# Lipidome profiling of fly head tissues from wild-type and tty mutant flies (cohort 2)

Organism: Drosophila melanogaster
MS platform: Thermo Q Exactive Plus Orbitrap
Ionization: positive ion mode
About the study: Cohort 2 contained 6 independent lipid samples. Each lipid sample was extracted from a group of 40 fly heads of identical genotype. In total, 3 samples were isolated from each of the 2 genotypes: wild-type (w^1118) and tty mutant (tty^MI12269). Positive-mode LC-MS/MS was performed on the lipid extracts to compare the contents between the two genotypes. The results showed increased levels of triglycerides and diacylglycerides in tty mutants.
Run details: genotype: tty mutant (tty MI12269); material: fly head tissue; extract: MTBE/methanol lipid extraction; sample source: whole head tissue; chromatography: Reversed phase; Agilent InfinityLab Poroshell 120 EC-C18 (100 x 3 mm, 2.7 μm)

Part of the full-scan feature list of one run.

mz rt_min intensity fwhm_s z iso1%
305.247 8.88 2.3e5 16 - -
674.294 8.88 1.1e5 10 - -
333.182 8.88 1.1e5 9 - -
967.574 8.89 7.8e5 6 1 50
434.266 8.89 7.3e5 12 1 21
356.352 8.89 6.4e5 17 - -
417.239 8.89 5.6e5 29 - -
991.574 8.89 3.7e5 11 - -
1009.621 8.89 3.4e5 10 - -
351.250 8.89 3.1e5 15 - -
482.331 8.89 3.0e5 7 2 43
320.315 8.89 3.0e5 12 - -
925.527 8.89 2.7e5 9 - -
949.527 8.89 2.6e5 5 1 50
364.341 8.89 2.6e5 15 - -
396.402 8.89 2.4e5 10 - -
699.183 8.89 2.3e5 11 - -
644.494 8.89 2.2e5 13 - -
999.566 8.89 2.2e5 8 - -
318.211 8.89 2.0e5 10 - -
553.372 8.89 2.0e5 10 - -
620.403 8.89 1.8e5 5 - -
990.655 8.89 1.8e5 8 - -
383.245 8.89 1.7e5 13 - -
458.235 8.89 1.5e5 27 - -
506.273 8.89 1.5e5 8 - -
340.292 8.89 1.5e5 9 - -
973.550 8.89 1.5e5 7 - -
946.596 8.89 1.4e5 8 - -
593.295 8.89 1.3e5 10 - -
464.394 8.89 1.2e5 7 - -
367.245 8.89 1.2e5 20 - -
363.228 8.89 1.0e5 5 - -
683.209 8.89 7.1e5 12 1 43
946.629 8.89 2.5e5 11 1 65
471.250 8.89 1.8e5 7 - -
490.224 8.89 1.6e5 6 - -
452.393 8.89 1.6e5 13 - -
510.364 8.89 1.6e5 4 - -
546.399 8.89 1.5e5 6 - -
554.389 8.89 1.2e5 11 - -
501.375 8.89 1.2e5 9 - -
1034.681 8.89 1.0e5 9 - -
488.325 8.90 5.3e5 14 1 29
678.253 8.90 4.3e5 11 - -
395.319 8.90 2.6e5 13 - -
408.368 8.90 1.9e5 10 - -
385.287 8.90 1.7e5 9 - -
500.265 8.90 1.7e5 6 - -
506.196 8.90 1.6e5 12 - -
303.289 8.90 1.5e5 13 - -
539.381 8.90 1.3e5 8 - -
327.229 8.90 1.1e5 6 - -
928.549 8.91 6.0e5 8 - -
490.232 8.91 5.1e5 11 1 30
945.592 8.91 3.3e5 5 - -
997.549 8.91 2.7e5 10 1 55
616.344 8.91 2.6e5 12 - -
601.324 8.91 2.1e5 13 - -
1050.588 8.91 2.0e5 9 1 47
603.314 8.91 1.9e5 12 - -
572.226 8.91 1.7e5 10 - -
926.531 8.91 1.6e5 7 - -
466.292 8.91 1.4e5 16 - -
647.340 8.91 1.3e5 13 - -
457.349 8.91 1.3e5 12 - -
1019.530 8.91 1.1e5 10 - -
395.399 8.92 7.7e5 11 - -
975.567 8.92 6.3e5 10 1 68
426.217 8.92 6.2e5 11 - -
550.244 8.92 5.8e5 11 1 27
444.299 8.92 4.8e5 16 - -
455.284 8.92 4.5e5 10 - -
622.303 8.92 4.3e5 11 - -
785.428 8.92 3.4e5 2 - -
534.267 8.92 2.4e5 13 1 49
435.270 8.92 2.3e5 10 - -
886.519 8.92 2.1e5 7 - -
377.289 8.92 2.0e5 9 - -
448.290 8.92 1.7e5 10 - -
483.249 8.92 1.6e5 7 2 68
412.341 8.92 1.6e5 16 - -
849.058 8.92 1.6e5 5 - -
1000.570 8.92 1.5e5 9 - -
1013.654 8.92 1.3e5 4 - -
329.159 8.93 4.3e5 11 - -
493.280 8.93 2.3e5 12 - -
391.331 8.93 2.0e5 5 - -
492.274 8.93 1.9e5 8 - -
496.420 8.93 1.9e5 12 - -
487.209 8.93 1.5e5 12 - -
420.258 8.93 1.4e5 10 - -
477.379 8.93 1.4e5 15 - -
347.315 8.93 1.2e5 9 - -
329.268 8.93 1.1e5 15 - -
1017.589 8.93 1.1e5 4 - -
313.256 8.93 1.1e5 10 - -
404.235 8.95 8.8e5 11 1 14
441.188 8.95 2.6e5 9 - -
449.254 8.95 2.1e5 15 - -
559.288 8.95 2.1e5 13 - -
548.285 8.95 2.0e5 9 - -
529.314 8.95 1.9e5 6 - -
515.262 8.96 3.5e5 13 - -
491.340 8.96 3.4e5 13 - -
907.558 8.96 1.4e5 4 - -
786.431 8.96 1.3e5 10 - -
947.510 8.96 1.2e5 8 - -
906.634 8.96 1.1e5 4 - -
879.575 8.96 1.1e5 2 - -
1072.569 8.96 1.0e5 7 - -
337.321 8.96 1.9e5 6 - -
502.328 8.96 1.1e5 7 - -
303.192 8.96 1.0e5 8 - -
321.239 8.97 3.6e5 16 - -
507.217 8.97 1.1e5 8 - -
902.603 8.98 3.4e5 9 1 56
460.319 8.98 2.9e5 12 2 61
562.244 8.98 2.6e5 14 - -
578.243 8.98 2.2e5 11 - -
380.336 8.98 2.1e5 14 - -
679.256 8.98 2.0e5 11 - -
350.289 8.99 8.0e5 10 - -
858.577 8.99 5.2e5 8 1 52
436.253 8.99 4.8e5 30 - -
504.352 8.99 4.6e5 11 1 45
559.380 8.99 2.5e5 12 - -
520.279 8.99 2.2e5 6 1 35
506.287 8.99 2.1e5 12 - -
325.234 8.99 1.8e5 19 - -
826.543 8.99 1.8e5 9 - -
511.285 8.99 1.5e5 15 - -
863.532 8.99 1.5e5 6 - -
862.608 8.99 1.4e5 10 - -
553.397 9.00 1.8e5 4 - -
440.321 9.00 1.7e5 4 - -
445.302 9.00 1.4e5 15 - -
420.367 9.00 1.0e5 7 - -
339.193 9.01 5.3e5 13 - -
770.512 9.01 1.1e5 5 - -
324.222 9.02 8.5e5 13 - -
568.261 9.02 4.1e5 17 1 35
493.292 9.02 3.7e5 13 - -
560.385 9.02 3.2e5 12 - -
333.263 9.02 2.9e5 9 - -
953.561 9.02 2.5e5 5 - -
518.346 9.02 2.0e5 12 - -
814.037 9.02 2.0e5 10 - -
557.444 9.02 1.6e5 18 - -
805.534 9.02 1.5e5 3 - -
502.373 9.02 1.5e5 11 - -
848.556 9.02 1.4e5 14 - -
1023.564 9.02 1.3e5 7 - -
500.335 9.02 1.3e5 10 - -
400.181 9.02 1.2e5 21 - -
601.470 9.02 1.2e5 16 - -
405.228 9.02 1.2e5 12 - -
471.236 9.02 4.2e5 14 1 22
440.373 9.02 3.0e5 10 - -
538.313 9.02 2.4e5 12 - -
385.292 9.02 1.2e5 4 - -
346.295 9.02 1.2e5 15 - -
531.236 9.02 1.1e5 11 - -
835.548 9.03 1.6e5 12 2 93
769.509 9.04 3.3e5 13 - -
351.293 9.04 1.6e5 10 - -
857.561 9.04 1.3e5 11 - -
511.303 9.05 8.8e5 13 1 24
393.239 9.05 7.7e5 26 - -
661.505 9.05 7.6e5 13 - -
675.521 9.05 6.8e5 12 - -
814.551 9.05 4.4e5 13 1 47
1001.582 9.05 4.0e5 6 - -
346.331 9.05 2.5e5 13 - -
782.517 9.05 2.4e5 9 - -
590.423 9.05 1.9e5 20 - -
804.530 9.05 1.9e5 13 - -
340.196 9.05 1.7e5 10 - -
422.323 9.05 1.7e5 11 - -
954.564 9.05 1.5e5 7 - -
973.524 9.05 1.3e5 6 - -
307.094 9.05 1.0e5 4 - -
325.177 9.06 3.8e5 14 - -
353.265 9.06 3.7e5 12 - -
813.535 9.06 2.0e5 10 - -
561.388 9.06 1.0e5 10 - -
466.337 9.07 1.7e5 10 - -
532.264 9.07 1.1e5 10 - -
318.263 9.08 7.9e5 15 - -
510.282 9.08 6.9e5 31 - -
391.206 9.08 4.8e5 12 1 22
302.240 9.08 4.6e5 15 - -
556.441 9.08 4.4e5 16 - -
805.032 9.08 1.7e5 11 - -
512.297 9.08 1.3e5 17 - -
690.540 9.08 1.2e5 5 - -
486.355 9.08 1.1e5 6 - -
611.401 9.08 1.0e5 5 - -
374.326 9.08 5.9e5 13 1 24
349.282 9.08 5.4e5 11 - -
993.590 9.08 4.6e5 10 1 66
515.355 9.08 3.4e5 10 1 46
971.608 9.08 2.9e5 7 1 62
576.408 9.08 2.5e5 20 - -
819.506 9.08 2.5e5 5 - -
760.504 9.08 2.4e5 10 - -
527.305 9.08 1.7e5 15 - -
1028.610 9.08 1.5e5 8 - -
818.582 9.08 1.5e5 13 - -
364.232 9.08 1.2e5 16 - -
827.045 9.09 1.4e5 16 - -
782.313 9.09 1.2e5 8 - -
506.330 9.10 6.1e5 18 - -
502.328 9.10 2.4e5 9 - -
627.298 9.10 2.3e5 10 - -
656.261 9.10 1.6e5 16 - -
532.353 9.11 5.8e5 34 1 47
332.279 9.11 4.2e5 13 1 31
441.280 9.11 3.2e5 10 - -
1035.636 9.11 2.9e5 5 1 45
774.556 9.11 2.7e5 4 1 45
338.328 9.11 2.7e5 8 - -
547.353 9.11 2.5e5 11 - -
560.301 9.11 2.1e5 15 - -
610.398 9.11 1.9e5 19 - -
550.303 9.11 1.8e5 4 - -
462.258 9.11 1.6e5 14 - -
525.252 9.11 1.5e5 26 - -
458.347 9.11 1.3e5 16 - -
657.330 9.11 1.2e5 9 - -
392.841 9.11 1.2e5 11 - -
360.310 9.11 1.2e5 14 - -
819.585 9.11 1.0e5 6 - -
327.300 9.12 8.3e5 13 1 24
411.250 9.12 5.9e5 26 1 24
801.987 9.12 4.5e5 7 2 64
414.405 9.12 3.5e5 9 - -
602.329 9.12 3.4e5 10 - -
770.011 9.12 3.1e5 10 - -
596.383 9.12 2.8e5 23 - -
791.522 9.12 2.4e5 5 2 101
327.250 9.12 2.2e5 8 - -
438.305 9.12 2.1e5 5 - -
1041.676 9.12 2.0e5 12 - -
1050.655 9.12 1.9e5 10 2 91
783.520 9.12 1.6e5 6 - -
520.716 9.12 1.5e5 11 - -
546.333 9.12 1.3e5 7 - -
675.650 9.12 1.2e5 8 - -
761.493 9.12 1.1e5 4 - -
706.326 9.13 2.9e5 6 - -
503.330 9.13 1.7e5 5 - -
319.267 9.13 1.5e5 14 - -
634.279 9.13 1.4e5 6 - -
327.193 9.13 1.2e5 8 - -
341.265 9.13 1.2e5 17 - -
560.293 9.14 4.0e5 13 1 37
640.288 9.14 1.9e5 12 1 34
394.243 9.14 1.8e5 15 - -
700.309 9.14 1.6e5 11 - -
550.805 9.14 1.5e5 4 - -
621.314 9.14 1.4e5 7 - -
388.341 9.14 1.3e5 13 - -
618.306 9.15 6.6e5 10 1 45
512.415 9.15 5.6e5 16 - -
428.276 9.15 4.2e5 22 - -
747.496 9.15 3.3e5 8 2 78
730.529 9.15 3.1e5 12 - -
662.509 9.15 3.1e5 13 - -
725.985 9.15 2.5e5 11 - -
771.528 9.15 2.3e5 8 - -
689.536 9.15 2.2e5 22 1 52
428.420 9.15 2.2e5 11 - -
422.310 9.15 1.9e5 8 - -
538.881 9.15 1.6e5 6 - -
647.490 9.15 1.6e5 12 - -
415.408 9.15 1.2e5 8 - -
336.310 9.15 1.1e5 18 - -
531.260 9.15 2.8e5 16 - -
676.525 9.15 2.8e5 15 - -
411.303 9.15 2.6e5 15 - -
578.392 9.15 2.6e5 15 - -
539.312 9.15 2.4e5 8 2 91
775.480 9.15 2.1e5 12 - -
761.005 9.15 2.1e5 14 - -
702.535 9.15 1.9e5 13 - -
322.294 9.15 1.7e5 16 - -
597.386 9.15 1.5e5 5 - -
430.316 9.15 1.3e5 31 - -
621.459 9.15 1.2e5 5 - -
624.311 9.16 2.1e5 7 1 53
416.292 9.16 1.2e5 4 - -
726.485 9.16 1.0e5 4 - -
513.418 9.17 2.3e5 5 - -
524.350 9.17 1.5e5 9 - -
603.332 9.17 1.4e5 10 - -
1045.627 9.17 1.4e5 6 - -
336.325 9.17 1.3e5 4 - -
1064.661 9.17 1.1e5 7 - -
1039.671 9.18 7.9e5 11 - -
770.525 9.18 4.1e5 11 - -
471.329 9.18 3.9e5 11 - -
731.453 9.18 1.9e5 4 - -
739.494 9.18 1.3e5 6 - -
519.963 9.18 1.3e5 11 - -
725.483 9.19 3.7e5 12 - -
1030.133 9.19 3.0e5 7 - -
518.791 9.19 2.8e5 10 - -
510.301 9.19 2.3e5 11 - -
727.502 9.19 1.8e5 12 - -
327.192 9.19 1.4e5 9 - -
789.986 9.19 1.4e5 4 - -
1036.640 9.19 1.1e5 4 - -
1051.657 9.20 1.6e5 10 - -
463.130 9.20 1.4e5 6 - -
310.237 9.20 1.2e5 7 - -
449.342 9.20 1.2e5 11 - -
452.357 9.20 1.1e5 5 - -
1041.587 9.21 5.1e5 7 - -
1001.582 9.21 4.4e5 9 1 60
532.288 9.21 2.8e5 12 - -
756.931 9.21 2.5e5 6 - -
1010.574 9.21 2.0e5 4 - -
780.961 9.21 2.0e5 8 2 93
462.297 9.21 1.9e5 12 - -
526.275 9.21 1.8e5 9 - -
1035.578 9.21 1.4e5 8 - -
966.565 9.21 1.4e5 3 - -
497.266 9.21 8.8e5 8 2 51
579.412 9.21 5.0e5 11 - -
565.397 9.21 5.0e5 11 1 46
1063.659 9.21 4.7e5 11 - -
1040.674 9.21 4.7e5 11 - -
489.277 9.21 4.7e5 13 2 68
999.083 9.21 4.4e5 6 1 31
1037.652 9.21 4.2e5 7 - -
1020.104 9.21 3.8e5 5 - -
534.355 9.21 2.6e5 13 - -
746.899 9.21 2.5e5 5 - -
561.285 9.21 2.5e5 10 - -
529.279 9.21 2.4e5 14 2 69
1029.632 9.21 2.4e5 8 - -
687.427 9.21 2.1e5 8 - -
1041.629 9.21 2.0e5 4 - -
716.979 9.21 2.0e5 8 - -
1040.627 9.21 1.8e5 5 - -
1015.670 9.21 1.8e5 8 - -
473.345 9.21 1.6e5 5 - -
993.525 9.21 1.5e5 9 - -
736.911 9.21 1.4e5 6 - -
485.111 9.21 1.2e5 12 - -
1031.095 9.21 1.1e5 3 - -
987.082 9.21 1.1e5 15 - -
579.387 9.22 6.1e5 15 1 29
468.389 9.22 5.9e5 17 1 35
978.060 9.22 4.5e5 9 1 38
703.470 9.22 3.8e5 11 - -
429.318 9.22 3.4e5 3 - -
369.124 9.22 2.9e5 7 - -
505.251 9.22 2.7e5 8 - -
1009.109 9.22 2.3e5 4 2 95
307.266 9.22 2.3e5 6 - -
503.282 9.22 2.3e5 10 - -
1018.133 9.22 2.2e5 6 2 65
1028.089 9.22 1.5e5 4 - -
301.216 9.22 1.4e5 16 - -
778.913 9.22 1.3e5 5 - -
592.232 9.22 1.3e5 18 - -
1006.563 9.22 1.3e5 4 - -
738.491 9.23 2.8e5 9 2 72
582.265 9.23 2.7e5 8 - -
478.624 9.23 2.4e5 10 - -
767.922 9.23 2.2e5 4 2 78
1021.522 9.23 2.2e5 13 - -
570.281 9.23 2.1e5 10 - -
477.964 9.23 2.0e5 10 - -
611.282 9.23 1.9e5 8 - -
644.420 9.23 1.6e5 6 - -
1000.042 9.23 1.6e5 5 - -
912.534 9.23 1.6e5 8 - -
334.294 9.23 1.2e5 5 - -
995.574 9.23 1.0e5 3 - -
431.217 9.23 1.0e5 9 - -
999.541 9.24 6.9e5 9 1 57
516.239 9.24 6.1e5 12 1 31
532.211 9.24 5.4e5 12 - -
517.251 9.24 5.0e5 11 - -
518.290 9.24 4.9e5 8 - -
448.339 9.24 3.5e5 13 - -
1042.590 9.24 3.0e5 8 1 46
1009.571 9.24 2.7e5 6 2 105
988.549 9.24 2.6e5 6 2 92
658.508 9.24 2.6e5 13 - -
556.336 9.24 2.5e5 9 - -
1030.634 9.24 2.3e5 5 2 69
716.478 9.24 2.1e5 16 - -
510.801 9.24 2.1e5 10 - -
771.429 9.24 1.4e5 4 - -
313.234 9.24 1.3e5 11 - -
694.966 9.24 1.3e5 5 - -
